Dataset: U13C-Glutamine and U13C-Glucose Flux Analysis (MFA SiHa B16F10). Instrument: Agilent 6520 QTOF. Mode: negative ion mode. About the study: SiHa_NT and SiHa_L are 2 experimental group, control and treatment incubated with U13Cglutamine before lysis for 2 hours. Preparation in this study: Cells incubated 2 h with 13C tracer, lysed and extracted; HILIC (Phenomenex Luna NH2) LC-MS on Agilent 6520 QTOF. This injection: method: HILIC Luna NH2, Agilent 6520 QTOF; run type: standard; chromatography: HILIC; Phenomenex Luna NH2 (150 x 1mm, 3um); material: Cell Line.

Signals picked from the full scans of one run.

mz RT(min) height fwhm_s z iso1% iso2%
210.930 5.08 2.2e3 24 - - -
143.108 5.28 5.2e3 28 - - -
247.043 5.28 4.5e3 269 1 13 -
193.054 5.28 2.8e3 330 - - -
249.034 5.28 2.5e3 37 - - -
289.060 5.37 2.1e3 57 - - -
211.077 5.48 2.1e3 169 - - -
417.073 5.53 1.6e4 4 1 21 -
435.085 5.53 3.7e3 5 1 25 -
326.030 5.53 3.6e3 4 - - -
329.093 5.53 1.9e3 4 - - -
465.171 5.75 1.9e3 19 - - -
249.032 5.85 2.2e3 29 - - -
177.041 6.02 1.7e3 80 - - -
174.958 6.35 1.7e3 7 - - -
249.032 6.37 2.2e3 24 - - -
115.076 6.47 2.3e3 44 - - -
233.046 6.50 1.9e3 182 - - -
146.027 6.53 1.9e3 140 - - -
249.034 6.60 2.0e3 4 - - -
289.058 6.73 1.7e3 13 - - -
406.158 6.75 1.9e3 333 - - -
465.169 6.87 1.9e3 10 - - -
982.998 6.90 2.3e3 279 1 20 -
465.162 6.92 1.7e3 38 - - -
999.920 6.98 2.5e3 241 - - -
289.059 7.00 1.9e3 20 - - -
443.130 7.02 1.8e3 139 - - -
249.033 7.03 2.4e3 35 - - -
242.176 7.15 2.9e3 28 - - -
292.891 7.27 1.9e3 106 - - -
258.921 7.30 2.4e3 342 - - -
285.099 7.43 4.4e3 355 - - -
208.071 7.45 2.4e3 448 - - -
233.046 7.50 2.1e3 17 - - -
289.060 7.65 2.0e3 45 - - -
275.106 7.68 2.3e3 352 - - -
121.029 7.68 2.2e3 13 - - -
336.898 7.73 4.8e3 132 - - -
465.161 7.73 1.8e3 24 - - -
177.041 7.85 1.9e3 127 - - -
152.002 7.92 5.9e3 14 - - -
233.046 7.92 2.1e3 152 - - -
465.169 8.03 1.8e3 5 - - -
124.007 8.08 7.1e3 24 - - -
271.099 8.43 4.3e3 139 - - -
249.033 8.55 3.1e3 88 - - -
247.042 8.68 6.0e3 250 - - -
289.059 9.02 2.1e3 12 - - -
249.031 9.10 2.6e3 8 - - -
173.959 9.15 2.0e3 7 - - -
249.034 9.33 2.7e3 19 - - -
193.054 9.60 2.7e3 193 - - -
194.938 9.63 2.3e3 373 - - -
128.035 10.10 2.5e3 16 - - -
326.031 10.12 2.7e3 6 - - -
417.072 10.13 7.7e3 4 - - -
249.035 10.23 2.8e3 64 - - -
208.934 10.28 5.1e3 234 - - -
233.047 10.41 1.7e3 28 - - -
210.930 10.43 2.5e3 208 - - -
233.045 10.63 2.0e3 55 - - -
325.025 10.71 2.4e3 15 - - -
286.911 10.73 4.2e3 125 - - -
194.938 11.01 1.9e3 20 - - -
249.034 11.06 2.6e3 101 - - -
288.909 11.06 2.0e3 103 1 21 -
292.891 11.20 2.0e3 152 1 27 -
177.039 11.26 1.7e3 33 - - -
274.053 11.35 1.7e3 105 - - -
345.090 11.43 1.9e3 45 - - -
325.024 11.51 2.5e3 68 - - -
247.043 11.60 4.2e3 127 - - -
255.233 11.65 1.7e3 131 - - -
285.097 11.98 1.9e3 9 - - -
176.983 12.18 6.7e3 89 - - -
116.963 12.18 5.0e3 138 - - -
98.952 12.26 2.0e3 92 - - -
122.968 12.30 2.7e3 130 - - -
141.017 12.33 1.4e4 80 - - -
188.939 12.43 4.2e3 73 - - -
156.952 12.43 2.7e3 61 - - -
138.942 12.50 1.7e3 102 - - -
254.959 12.53 2.5e3 109 - - -
194.939 12.55 3.1e3 140 - - -
249.032 12.55 1.7e3 19 - - -
283.264 12.56 1.7e3 172 - - -
198.964 12.61 1.8e3 74 - - -
134.973 12.65 2.2e3 116 - - -
285.098 12.65 1.9e3 83 - - -
249.034 12.80 1.8e3 42 - - -
177.037 13.05 1.7e3 8 - - -
174.059 13.10 1.8e3 294 - - -
174.956 13.18 2.8e3 272 - - -
156.949 13.18 2.5e3 83 - - -
233.046 13.20 1.7e3 68 - - -
271.099 13.25 1.9e3 56 - - -
174.956 13.68 3.3e3 123 - - -
325.022 13.71 1.8e3 47 - - -
247.044 13.90 2.3e3 65 - - -
234.922 14.08 2.6e3 56 - - -
210.931 14.26 2.5e3 120 - - -
232.925 14.28 1.4e4 242 - - -
233.048 14.31 1.7e3 24 - - -
286.912 14.38 6.9e3 162 - - -
288.909 14.55 3.3e3 99 1 27 16
364.889 14.55 1.9e3 69 - - -
310.901 14.60 2.9e3 72 - - -
233.924 14.68 2.8e3 173 - - -
234.922 14.88 2.1e3 49 - - -
208.934 14.91 5.4e3 162 - - -
352.858 15.05 1.7e3 18 - - -
258.921 15.10 2.7e3 61 - - -
307.080 15.33 4.0e3 37 - - -
306.076 15.38 2.6e4 36 - - -
308.080 15.40 3.7e3 32 - - -
414.874 15.53 2.0e3 38 - - -
980.015 15.65 3.4e5 3 1 21 5
955.969 15.65 6.0e4 3 1 20 32
119.036 15.65 5.5e4 3 1 7 -
805.984 15.65 4.7e4 3 1 16 -
965.997 15.65 3.7e4 3 1 31 -
1040.036 15.65 3.1e4 3 1 24 -
982.993 15.65 9.4e3 4 - - -
999.919 15.65 6.8e3 3 - - -
1001.915 15.65 6.7e3 4 1 26 -
705.990 15.65 6.6e3 3 - - -
996.010 15.65 5.1e3 4 1 24 -
880.021 15.65 3.9e3 4 - - -
691.972 15.65 3.3e3 6 - - -
283.265 15.65 3.1e3 7 1 18 -
255.233 15.66 4.6e3 5 - - -
436.970 15.66 3.3e3 137 - - -
1030.010 15.66 2.4e3 3 - - -
265.148 15.70 6.7e3 198 - - -
335.901 15.70 2.4e3 39 - - -
174.058 15.71 1.7e3 85 - - -
433.294 15.75 2.8e3 176 - - -
194.935 15.80 1.9e3 34 - - -
514.947 15.85 1.7e3 90 - - -
210.931 15.88 2.1e3 36 - - -
263.005 15.95 1.1e4 142 - - -
234.923 16.05 2.4e3 107 - - -
264.008 16.08 2.2e3 85 - - -
194.906 16.16 3.5e3 33 - - -
133.013 16.18 2.1e3 19 - - -
174.059 16.21 1.8e3 60 - - -
176.045 16.26 2.3e3 435 - - -
274.882 16.31 1.7e3 41 - - -
96.961 16.36 2.5e3 17 - - -
348.904 16.38 4.1e3 18 1 22 -
330.893 16.38 1.9e3 15 - - -
287.953 16.40 2.4e3 15 - - -
252.915 16.41 4.0e3 15 - - -
444.908 16.43 2.8e3 18 - - -
198.955 16.43 2.4e3 21 - - -
288.949 16.45 9.3e3 16 - - -
174.953 16.45 3.0e3 12 - - -
426.881 16.45 2.1e3 20 - - -
289.949 16.45 1.8e3 20 - - -
366.927 16.46 5.9e3 18 1 27 16
340.931 16.53 2.1e3 19 - - -
165.019 16.63 2.5e3 17 - - -
121.030 16.70 3.2e3 17 - - -
234.920 16.75 1.9e3 12 - - -
112.938 16.81 2.1e3 20 - - -
318.855 16.83 2.4e3 8 - - -
240.870 16.85 2.3e3 17 - - -
238.870 16.85 1.8e3 19 - - -
601.324 16.85 1.7e3 24 - - -
273.882 16.90 2.5e3 9 - - -
288.910 16.90 2.2e3 22 - - -
310.902 16.91 4.1e3 138 - - -
293.891 16.95 2.1e3 28 - - -
474.842 16.96 9.9e3 45 - - -
292.891 16.98 7.6e3 147 - - -
370.868 16.98 3.0e3 42 - - -
396.865 17.01 1.3e4 112 1 32 -
456.830 17.01 3.7e3 45 1 38 31
234.921 17.01 2.3e3 27 - - -
578.816 17.01 1.9e3 51 - - -
335.902 17.03 3.1e3 86 - - -
473.846 17.03 2.7e3 42 - - -
412.825 17.03 2.4e3 46 - - -
518.849 17.03 1.8e3 73 - - -
440.873 17.05 1.7e3 78 - - -
398.863 17.06 2.9e3 117 1 26 11
534.809 17.10 4.3e3 42 1 44 -
475.842 17.10 3.7e3 48 - - -
337.898 17.10 3.1e3 96 - - -
395.869 17.11 3.4e3 47 - - -
288.918 17.11 2.1e3 7 - - -
414.874 17.13 3.6e3 45 - - -
476.841 17.15 2.9e3 44 - - -
177.895 17.33 6.1e3 38 - - -
159.893 17.35 6.1e3 41 - - -
270.889 17.36 4.3e3 46 - - -
272.883 17.38 7.1e4 48 - - -
350.860 17.38 1.5e4 55 1 28 -
195.906 17.40 3.5e4 44 - - -
196.905 17.40 1.8e4 44 - - -
273.883 17.40 1.6e4 52 - - -
310.990 17.40 2.3e3 41 - - -
118.929 17.40 2.1e3 18 - - -
194.906 17.41 2.1e5 43 - - -
294.832 17.41 5.1e3 11 1 30 15
178.894 17.43 2.8e3 45 - - -
174.901 17.43 2.3e3 38 - - -
134.895 17.43 1.8e3 17 - - -
275.881 17.43 1.8e3 25 - - -
117.929 17.45 4.7e3 26 - - -
114.934 17.45 2.1e3 27 - - -
138.911 17.45 2.0e3 11 - - -
116.929 17.46 3.7e4 26 - - -
176.895 17.46 3.3e4 44 - - -
274.882 17.46 1.1e4 53 - - -
216.854 17.46 5.4e3 14 - - -
138.915 17.46 1.7e3 9 - - -
376.855 17.48 2.4e3 24 - - -
394.867 17.48 1.7e3 25 - - -
192.911 17.53 1.1e4 43 - - -
197.905 17.53 2.1e3 32 - - -
428.837 17.68 2.9e3 78 - - -
234.921 18.11 2.2e3 34 - - -
191.020 18.13 5.9e3 24 - - -
416.269 18.13 2.0e3 179 - - -
461.290 18.25 1.8e3 152 - - -
116.961 18.40 3.9e3 256 - - -
174.059 18.50 2.0e3 146 - - -
980.022 18.51 2.4e5 3 1 22 4
805.988 18.51 2.8e4 3 1 20 -
1040.044 18.51 1.6e4 3 1 26 -
996.013 18.51 4.1e3 5 1 21 -
983.004 18.51 3.6e3 6 - - -
999.925 18.51 3.0e3 5 - - -
1001.923 18.51 2.6e3 5 - - -
880.025 18.51 2.4e3 7 - - -
691.981 18.51 1.9e3 5 - - -
1030.020 18.51 1.8e3 8 - - -
119.036 18.53 3.1e4 3 1 8 1
966.005 18.53 8.7e3 4 1 43 -
957.970 18.53 3.2e3 5 1 33 -
956.976 18.53 1.9e3 7 - - -
428.835 18.70 1.8e3 11 - - -
208.935 18.81 3.0e3 181 - - -
288.912 18.91 2.0e3 51 - - -
447.275 18.95 2.2e3 395 - - -
436.970 19.03 2.7e3 155 - - -
705.991 19.05 1.7e3 49 - - -
286.912 19.11 3.6e3 181 - - -
416.269 19.11 2.0e3 124 - - -
413.860 19.18 1.9e3 37 - - -
311.902 19.31 1.7e3 132 - - -
264.007 19.36 1.8e3 52 - - -
433.295 19.40 3.7e3 332 - - -
195.030 19.43 2.1e3 9 - - -
312.899 19.43 1.8e3 91 - - -
353.858 19.51 1.9e3 107 - - -
312.900 19.58 1.8e3 7 - - -
449.290 19.63 2.7e3 421 - - -
475.303 19.66 1.8e3 230 - - -
174.060 19.73 2.2e3 54 - - -
196.904 19.85 3.3e3 15 - - -
536.810 19.86 3.0e3 10 - - -
195.032 19.86 2.0e3 29 - - -
312.900 19.95 2.0e3 37 - - -
306.077 19.98 4.3e3 290 1 18 -
195.034 20.08 1.8e3 6 - - -
415.874 20.10 3.0e3 100 - - -
257.925 20.11 2.2e3 97 - - -
413.860 20.21 2.6e3 10 - - -
176.897 20.25 5.4e3 93 - - -
312.897 20.31 1.7e3 7 - - -
195.032 20.35 2.1e3 61 1 22 -
416.270 20.35 1.7e3 127 - - -
1040.037 20.60 1.2e4 4 1 26 -
966.001 20.60 6.8e3 4 1 38 -
413.858 20.81 2.7e3 16 - - -
436.970 20.85 2.5e3 396 - - -
413.855 21.00 2.7e3 8 - - -
980.018 21.03 6.3e5 3 1 22 4
955.973 21.03 1.2e5 3 1 19 33
1040.040 21.03 1.1e5 3 1 25 -
966.001 21.03 1.0e5 3 1 29 -
805.986 21.03 9.6e4 3 1 16 -
119.036 21.03 8.6e4 3 1 6 -
982.996 21.03 2.1e4 3 - - -
999.922 21.03 1.9e4 3 - - -
1001.919 21.03 1.8e4 3 1 21 -
705.991 21.03 1.2e4 4 - - -
996.011 21.03 7.2e3 4 1 24 -
691.976 21.03 5.6e3 3 - - -
880.023 21.03 5.3e3 3 - - -
1030.012 21.03 4.1e3 3 - - -
1031.981 21.03 3.4e3 6 - - -
283.264 21.03 2.2e3 4 - - -
312.900 21.11 2.5e3 97 - - -
965.998 21.15 3.7e3 4 - - -
176.900 21.16 3.9e3 27 - - -
399.863 21.26 2.5e3 118 - - -
214.915 21.26 2.1e3 182 - - -
195.907 21.30 4.2e3 80 - - -
413.854 21.31 2.7e3 7 - - -
195.032 21.33 1.7e3 66 - - -
416.873 21.35 2.7e3 137 - - -
155.947 21.43 5.9e3 168 - - -
293.891 21.50 5.0e3 175 - - -
260.919 21.50 1.7e3 26 - - -
700.797 21.56 1.7e3 42 1 51 -
233.925 21.61 3.7e3 217 - - -
413.859 21.61 3.5e3 33 - - -
595.796 21.63 1.9e3 173 - - -
176.898 21.66 3.5e3 11 - - -
980.016 21.68 7.1e5 4 1 22 5
1040.037 21.68 1.2e5 4 1 24 -
119.036 21.68 1.1e5 4 1 7 -
805.984 21.68 1.0e5 4 1 16 -
965.999 21.68 8.6e4 4 1 32 -
955.971 21.68 8.2e4 4 1 18 34
982.995 21.68 2.1e4 4 - - -
999.919 21.68 1.9e4 4 - - -
1001.916 21.68 1.8e4 4 - - -
705.991 21.68 1.3e4 4 - - -
880.019 21.68 6.5e3 6 - - -
996.011 21.68 6.3e3 4 1 30 -
691.975 21.68 6.1e3 5 - - -
1030.011 21.68 4.3e3 6 - - -
255.233 21.68 3.5e3 4 - - -
283.264 21.68 1.9e3 7 - - -
176.899 21.81 3.6e3 6 - - -
442.870 21.81 2.3e3 51 - - -
371.869 21.81 2.1e3 211 - - -
214.914 21.91 2.0e3 13 - - -
176.925 21.93 2.1e3 15 - - -
413.862 21.95 3.5e3 23 - - -
350.866 22.00 2.5e3 11 1 27 -
442.874 22.03 1.9e3 6 - - -
1040.040 22.10 6.1e3 4 - - -
312.902 22.10 2.3e3 10 - - -
234.922 22.15 3.9e3 244 - - -
186.974 22.23 2.0e3 144 - - -
176.924 22.30 2.0e3 18 - - -
260.920 22.30 1.7e3 32 - - -
176.046 22.31 1.9e3 42 - - -
413.858 22.38 3.1e3 7 - - -
980.017 22.40 2.1e5 4 1 22 4
119.035 22.40 3.1e4 4 1 6 -
805.984 22.40 2.5e4 4 1 19 -
1040.038 22.40 1.8e4 3 1 26 -
965.999 22.40 7.8e3 4 1 42 -
705.992 22.40 3.5e3 4 - - -
983.001 22.40 3.3e3 5 - - -
116.960 22.40 3.2e3 5 - - -
999.922 22.40 3.0e3 5 - - -
880.019 22.40 2.4e3 5 - - -
691.977 22.40 1.7e3 4 - - -
254.906 22.41 1.8e3 28 - - -
350.863 22.43 2.7e3 51 - - -
258.921 22.51 1.2e4 181 - - -
294.889 22.53 4.6e3 200 - - -
581.814 22.53 1.8e3 327 - - -
234.922 22.56 4.0e3 22 - - -
176.927 22.56 1.9e3 23 - - -
433.294 22.68 1.9e3 73 - - -
699.796 22.71 1.8e3 79 - - -
595.800 22.78 1.8e3 34 - - -
996.012 22.83 7.7e3 3 1 28 -
283.264 22.83 2.1e3 3 - - -
980.019 22.85 8.8e5 3 1 22 4
1040.041 22.85 1.8e5 3 1 25 -
955.974 22.85 1.7e5 3 - - -
966.002 22.85 1.4e5 3 1 29 -
805.986 22.85 1.4e5 3 1 15 -
119.036 22.85 1.3e5 3 1 7 -
957.971 22.85 5.8e4 3 - - -
982.997 22.85 3.3e4 3 - - -
1001.920 22.85 3.2e4 3 - - -
999.921 22.85 2.9e4 4 - - -
705.993 22.85 1.7e4 3 - - -
691.975 22.85 8.7e3 4 - - -
880.023 22.85 7.1e3 3 - - -
1030.014 22.85 5.7e3 3 - - -
1033.986 22.85 4.9e3 5 - - -
255.232 22.85 3.5e3 3 - - -
176.924 22.85 1.8e3 5 - - -
413.862 22.86 3.8e3 37 - - -
260.921 22.91 2.1e3 36 - - -
639.783 22.98 2.6e3 330 - - -
116.962 23.00 3.7e3 179 - - -
579.816 23.05 6.2e3 347 - - -
699.796 23.08 1.9e3 237 - - -
413.864 23.11 3.6e3 18 - - -
312.900 23.11 2.9e3 65 1 21 -
656.792 23.13 5.3e3 365 - - -
254.906 23.13 1.9e3 56 - - -
580.814 23.25 4.6e3 360 - - -
623.822 23.25 1.8e3 210 - - -
176.925 23.26 1.9e3 22 - - -
439.876 23.35 5.1e3 367 - - -
176.896 23.35 2.5e3 77 - - -
